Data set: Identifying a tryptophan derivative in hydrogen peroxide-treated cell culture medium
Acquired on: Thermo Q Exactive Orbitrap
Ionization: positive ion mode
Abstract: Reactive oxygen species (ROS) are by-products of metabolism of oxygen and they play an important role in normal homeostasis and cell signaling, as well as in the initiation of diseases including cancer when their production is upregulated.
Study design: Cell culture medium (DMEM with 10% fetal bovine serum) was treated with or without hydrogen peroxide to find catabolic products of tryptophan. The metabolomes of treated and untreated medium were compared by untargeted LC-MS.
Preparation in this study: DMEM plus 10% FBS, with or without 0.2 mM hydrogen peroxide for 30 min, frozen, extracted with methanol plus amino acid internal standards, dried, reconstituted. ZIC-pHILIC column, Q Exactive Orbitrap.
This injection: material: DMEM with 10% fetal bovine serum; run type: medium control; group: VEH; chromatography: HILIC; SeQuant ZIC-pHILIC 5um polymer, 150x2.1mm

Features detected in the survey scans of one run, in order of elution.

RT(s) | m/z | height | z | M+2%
628 | 200.007 | 4.7e4 | - | -
628 | 185.210 | 4.5e4 | - | -
628 | 421.547 | 4.2e4 | - | -
628 | 314.543 | 3.5e4 | - | -
628 | 397.044 | 3.5e4 | - | -
628 | 656.068 | 3.4e4 | - | -
628 | 367.546 | 3.3e4 | - | -
628 | 185.117 | 2.8e4 | - | -
628 | 551.559 | 2.7e4 | - | -
628 | 126.037 | 2.7e4 | - | -
629 | 285.046 | 2.9e5 | - | -
629 | 721.053 | 2.6e5 | - | -
629 | 499.055 | 2.1e5 | - | -
629 | 283.049 | 1.6e5 | - | -
629 | 497.058 | 1.5e5 | - | -
629 | 501.052 | 1.3e5 | - | -
629 | 395.046 | 1.0e5 | - | -
629 | 875.070 | 9.3e4 | 1 | 60
629 | 607.059 | 8.7e4 | 1 | 57
629 | 874.071 | 8.7e4 | - | -
629 | 344.040 | 7.4e4 | - | -
629 | 503.049 | 7.0e4 | - | -
629 | 212.037 | 7.0e4 | - | -
629 | 420.550 | 6.8e4 | - | -
629 | 187.126 | 6.0e4 | - | -
629 | 723.051 | 5.7e4 | - | -
629 | 417.553 | 5.5e4 | - | -
629 | 495.061 | 5.0e4 | - | -
629 | 232.043 | 4.8e4 | - | -
629 | 141.067 | 4.4e4 | - | -
629 | 392.050 | 4.2e4 | - | -
629 | 603.064 | 4.2e4 | - | -
629 | 112.076 | 3.7e4 | - | -
629 | 144.065 | 3.2e4 | - | -
629 | 183.996 | 2.9e4 | - | -
629 | 107.087 | 2.6e4 | - | -
631 | 393.049 | 2.3e5 | - | -
631 | 287.043 | 2.0e5 | - | -
631 | 88.064 | 1.4e5 | - | -
631 | 605.062 | 9.8e4 | - | -
631 | 71.038 | 9.7e4 | - | -
631 | 156.984 | 8.8e4 | - | -
631 | 98.984 | 8.3e4 | - | -
631 | 183.034 | 5.5e4 | - | -
631 | 105.090 | 4.9e4 | - | -
631 | 426.046 | 4.8e4 | - | -
631 | 90.061 | 4.7e4 | - | -
631 | 720.018 | 4.5e4 | - | -
631 | 823.065 | 4.4e4 | - | -
631 | 388.079 | 3.9e4 | - | -
631 | 452.043 | 2.9e4 | - | -
632 | 439.063 | 2.5e5 | - | -
632 | 198.010 | 1.5e5 | - | -
632 | 198.097 | 1.2e5 | - | -
632 | 316.055 | 1.0e5 | - | -
632 | 146.117 | 6.7e4 | - | -
634 | 194.128 | 1.4e5 | - | -
636 | 182.190 | 2.6e5 | - | -
636 | 314.145 | 1.5e5 | - | -
636 | 104.126 | 1.2e5 | - | -
637 | 257.808 | 3.1e5 | - | -
637 | 258.190 | 2.8e5 | - | -
637 | 446.158 | 2.4e5 | - | -
637 | 605.170 | 1.6e5 | - | -
637 | 104.088 | 1.6e5 | - | -
637 | 136.062 | 1.6e5 | - | -
637 | 628.315 | 1.4e5 | - | -
637 | 279.251 | 1.2e5 | - | -
637 | 69.812 | 7.5e4 | - | -
639 | 363.081 | 3.0e5 | - | -
639 | 258.409 | 2.9e5 | - | -
639 | 469.197 | 2.6e5 | - | -
639 | 304.585 | 2.5e5 | - | -
639 | 619.184 | 2.3e5 | - | -
639 | 427.159 | 2.1e5 | - | -
639 | 256.974 | 1.9e5 | - | -
639 | 259.252 | 1.6e5 | - | -
639 | 257.820 | 1.5e5 | - | -
639 | 353.427 | 1.5e5 | - | -
639 | 140.010 | 1.4e5 | - | -
639 | 166.062 | 1.4e5 | - | -
639 | 226.193 | 1.2e5 | - | -
639 | 157.078 | 1.1e5 | - | -
639 | 78.267 | 8.6e4 | - | -
641 | 258.609 | 3.2e5 | - | -
641 | 161.092 | 2.5e5 | - | -
641 | 259.262 | 2.2e5 | - | -
641 | 534.185 | 2.2e5 | - | -
641 | 408.642 | 2.1e5 | - | -
641 | 344.072 | 2.0e5 | - | -
641 | 654.748 | 1.9e5 | - | -
641 | 240.099 | 1.9e5 | - | -
641 | 333.563 | 1.4e5 | - | -
641 | 461.622 | 1.4e5 | - | -
641 | 904.779 | 1.4e5 | - | -
641 | 213.178 | 1.1e5 | - | -
641 | 186.937 | 1.1e5 | - | -
641 | 100.530 | 9.7e4 | - | -
641 | 125.071 | 9.1e4 | - | -
642 | 256.964 | 2.7e5 | - | -
